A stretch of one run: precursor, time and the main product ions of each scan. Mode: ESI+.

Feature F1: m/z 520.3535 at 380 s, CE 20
[104.107] 77
[184.074] 100

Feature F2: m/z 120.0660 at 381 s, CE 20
[120.067] 100

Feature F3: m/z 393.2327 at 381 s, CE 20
[71.085] 24
[155.011] 100

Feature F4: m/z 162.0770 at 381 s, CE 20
[100.076] 100
[162.077] 54

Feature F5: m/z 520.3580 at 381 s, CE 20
[104.107] 77
[184.074] 100

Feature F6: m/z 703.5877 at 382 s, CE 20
[184.074] 100
[185.078] 4
[701.560] 12

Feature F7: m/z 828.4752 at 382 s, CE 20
[423.365] 72
[496.337] 98
[810.517] 100

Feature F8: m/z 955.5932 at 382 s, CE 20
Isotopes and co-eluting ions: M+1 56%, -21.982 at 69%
[496.341] 100
[497.344] 25
[498.348] 5
[520.343] 9
[522.355] 13
[523.360] 4
[524.371] 27
[525.376] 7

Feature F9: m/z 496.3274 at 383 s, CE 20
[104.107] 60
[184.074] 100
[185.077] 5
[478.330] 5

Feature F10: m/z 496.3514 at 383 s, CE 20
[104.107] 60
[184.074] 100
[185.078] 5
[478.331] 5

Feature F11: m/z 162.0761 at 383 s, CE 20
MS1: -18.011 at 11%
[100.077] 100
[162.077] 54

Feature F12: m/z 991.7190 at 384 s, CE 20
[104.108] 8
[184.074] 6
[496.342] 100
[497.345] 26
[498.347] 5
[510.356] 5
[599.442] 12
[989.656] 31

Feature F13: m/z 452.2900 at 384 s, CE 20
[81.070] 10
[95.086] 13
[98.984] 20
[109.102] 9
[135.117] 7
[155.011] 61
[173.022] 17
[245.228] 13
[263.238] 36
[264.242] 8
[265.254] 9
[313.273] 7
[337.274] 100
[338.278] 21
[339.289] 37
[417.241] 52
[418.245] 13
[419.255] 31

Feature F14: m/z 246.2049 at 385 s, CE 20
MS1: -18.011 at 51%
[246.207] 100

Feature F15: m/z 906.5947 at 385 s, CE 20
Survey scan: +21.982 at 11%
[496.341] 100
[497.345] 25
[498.345] 4

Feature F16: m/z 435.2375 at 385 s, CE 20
[95.086] 37
[98.984] 49
[155.012] 97
[263.237] 58
[337.276] 100
[339.286] 37
[417.241] 47
[419.257] 42

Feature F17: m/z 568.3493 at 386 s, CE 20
[104.107] 69
[184.074] 59
[568.341] 100

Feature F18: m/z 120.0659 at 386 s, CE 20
[120.066] 100

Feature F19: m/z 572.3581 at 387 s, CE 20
[104.107] 55
[184.075] 50
[570.354] 100

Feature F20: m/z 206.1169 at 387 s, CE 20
[206.118] 100

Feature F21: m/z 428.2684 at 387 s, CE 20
[71.085] 9
[83.086] 4
[85.101] 5
[95.085] 7
[98.984] 9
[109.102] 6
[155.011] 50
[173.022] 9
[239.237] 10
[311.258] 8
[313.273] 100
[314.277] 21
[391.226] 5
[393.239] 90
[394.244] 19

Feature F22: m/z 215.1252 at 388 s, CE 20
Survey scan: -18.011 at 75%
[70.065] 100

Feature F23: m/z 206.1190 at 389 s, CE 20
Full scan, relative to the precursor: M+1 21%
[146.097] 18
[147.103] 14
[206.118] 100

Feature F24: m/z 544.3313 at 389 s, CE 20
[104.107] 100
[105.111] 4
[184.074] 96
[526.331] 5
[542.324] 9

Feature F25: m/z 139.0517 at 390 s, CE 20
[106.029] 88
[139.050] 100

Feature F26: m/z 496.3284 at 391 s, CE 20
[104.107] 60
[184.074] 100
[185.077] 5
[478.331] 5

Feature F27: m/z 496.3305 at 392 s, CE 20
[104.107] 61
[184.074] 100
[185.077] 5
[478.330] 5

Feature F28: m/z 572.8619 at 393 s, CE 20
[104.107] 56
[184.075] 44
[565.356] 28
[570.357] 100
[571.360] 49

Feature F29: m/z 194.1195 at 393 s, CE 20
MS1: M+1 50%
[121.029] 100

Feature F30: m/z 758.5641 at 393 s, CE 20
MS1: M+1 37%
[184.074] 78
[758.571] 100

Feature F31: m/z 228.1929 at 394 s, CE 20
[95.085] 100

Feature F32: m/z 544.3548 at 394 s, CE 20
[86.096] 4
[104.107] 100
[105.111] 5
[184.074] 93
[185.077] 5
[526.331] 7
[542.322] 8

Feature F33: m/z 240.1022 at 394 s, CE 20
[240.102] 100

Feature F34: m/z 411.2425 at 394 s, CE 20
[98.984] 36
[155.010] 78
[313.273] 100
[393.240] 39

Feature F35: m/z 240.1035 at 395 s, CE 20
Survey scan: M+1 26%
[240.102] 100

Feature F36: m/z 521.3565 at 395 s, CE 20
[104.107] 72
[184.074] 100
[506.362] 5

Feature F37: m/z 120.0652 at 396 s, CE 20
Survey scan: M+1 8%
[120.066] 100

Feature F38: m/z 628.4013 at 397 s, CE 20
[414.300] 100
[432.312] 25

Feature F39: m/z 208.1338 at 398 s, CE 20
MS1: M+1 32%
[103.055] 50
[107.049] 47
[131.050] 43
[146.098] 33
[206.118] 100
[208.135] 72

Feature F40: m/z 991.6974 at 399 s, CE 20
[496.341] 100
[497.345] 20
[599.441] 9
[989.650] 31

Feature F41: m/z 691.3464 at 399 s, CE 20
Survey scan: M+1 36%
[184.073] 100
[462.268] 57
[480.280] 82
[481.278] 46
[518.331] 80

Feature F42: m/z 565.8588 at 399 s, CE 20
[104.108] 100
[184.075] 67

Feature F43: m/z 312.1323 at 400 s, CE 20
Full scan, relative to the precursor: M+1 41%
[91.055] 18
[180.089] 100

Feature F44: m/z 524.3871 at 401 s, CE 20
[104.107] 72
[184.074] 100
[185.077] 6
[506.361] 6
[522.356] 29

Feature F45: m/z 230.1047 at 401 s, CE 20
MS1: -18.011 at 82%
[109.102] 100

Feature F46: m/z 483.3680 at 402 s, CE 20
[86.096] 5
[104.107] 100
[105.110] 5
[184.074] 24
[481.351] 8
[483.364] 25

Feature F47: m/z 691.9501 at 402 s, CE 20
[184.074] 100
[480.276] 68
[518.319] 83

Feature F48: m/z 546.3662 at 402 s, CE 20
[86.096] 5
[104.107] 69
[184.074] 75
[185.077] 5
[526.330] 6
[544.341] 100

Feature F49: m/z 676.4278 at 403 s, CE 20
[184.073] 100
[663.462] 17

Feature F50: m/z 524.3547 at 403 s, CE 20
[104.107] 74
[105.111] 4
[184.074] 100
[185.077] 6
[506.363] 5
[522.357] 30

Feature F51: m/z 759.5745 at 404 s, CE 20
[184.074] 100
[759.572] 57

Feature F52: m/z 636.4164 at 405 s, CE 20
[524.372] 80
[620.889] 100
[621.390] 73
[627.892] 98
[628.403] 61

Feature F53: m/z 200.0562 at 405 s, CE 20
[125.024] 100

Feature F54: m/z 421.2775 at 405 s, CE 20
[155.010] 100

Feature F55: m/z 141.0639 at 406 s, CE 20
[83.060] 100
[112.064] 83
[141.067] 96

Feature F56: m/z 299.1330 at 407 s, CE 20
[255.115] 100

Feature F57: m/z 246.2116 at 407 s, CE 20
[246.206] 100

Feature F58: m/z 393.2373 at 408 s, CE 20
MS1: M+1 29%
[155.011] 100

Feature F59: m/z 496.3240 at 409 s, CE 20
[104.107] 63
[184.074] 100
[185.077] 5
[478.330] 5

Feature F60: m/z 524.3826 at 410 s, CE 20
[104.107] 76
[105.111] 4
[184.074] 100
[185.077] 6
[506.361] 6
[522.357] 31

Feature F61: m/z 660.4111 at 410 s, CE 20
[413.302] 35
[431.315] 100
[496.340] 39

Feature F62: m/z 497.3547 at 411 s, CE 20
[104.107] 63
[184.074] 100
[185.077] 5
[478.330] 5

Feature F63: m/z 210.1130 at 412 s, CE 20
[101.041] 100

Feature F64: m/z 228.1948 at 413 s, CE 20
[95.085] 100

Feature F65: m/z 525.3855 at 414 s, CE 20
[104.107] 76
[105.111] 5
[184.074] 100
[185.077] 6
[506.360] 7
[522.356] 5
[523.360] 11

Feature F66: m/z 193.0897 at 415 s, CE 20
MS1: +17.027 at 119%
[121.030] 100

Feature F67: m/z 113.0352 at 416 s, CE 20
[70.028] 100
[113.035] 92

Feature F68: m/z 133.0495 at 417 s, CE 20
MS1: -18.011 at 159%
[73.065] 100
[86.060] 89

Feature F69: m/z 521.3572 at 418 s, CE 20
[104.107] 75
[184.074] 100
[506.361] 5

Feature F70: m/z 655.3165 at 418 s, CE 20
[113.036] 49
[313.276] 45
[393.242] 100
[394.241] 33

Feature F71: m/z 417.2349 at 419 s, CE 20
[103.039] 100
[155.010] 21
[399.185] 33

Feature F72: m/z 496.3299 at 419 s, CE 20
[104.107] 64
[184.074] 100
[185.077] 5
[478.330] 6

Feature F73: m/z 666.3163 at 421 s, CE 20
[473.256] 61
[666.322] 100

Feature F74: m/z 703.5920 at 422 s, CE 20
[184.074] 100
[185.077] 5
[701.559] 9

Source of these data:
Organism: Homo sapiens
Acquired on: Bruker Impact II QqTOF
Method: HILIC; SeQuant ZIC-pHILIC Column; Bruker Impact II QqTOF
Material: serum
Clinical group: compensated NAFLD-related cirrhosis
This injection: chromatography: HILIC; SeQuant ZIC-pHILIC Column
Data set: Cirrhosis-related metabolomics study
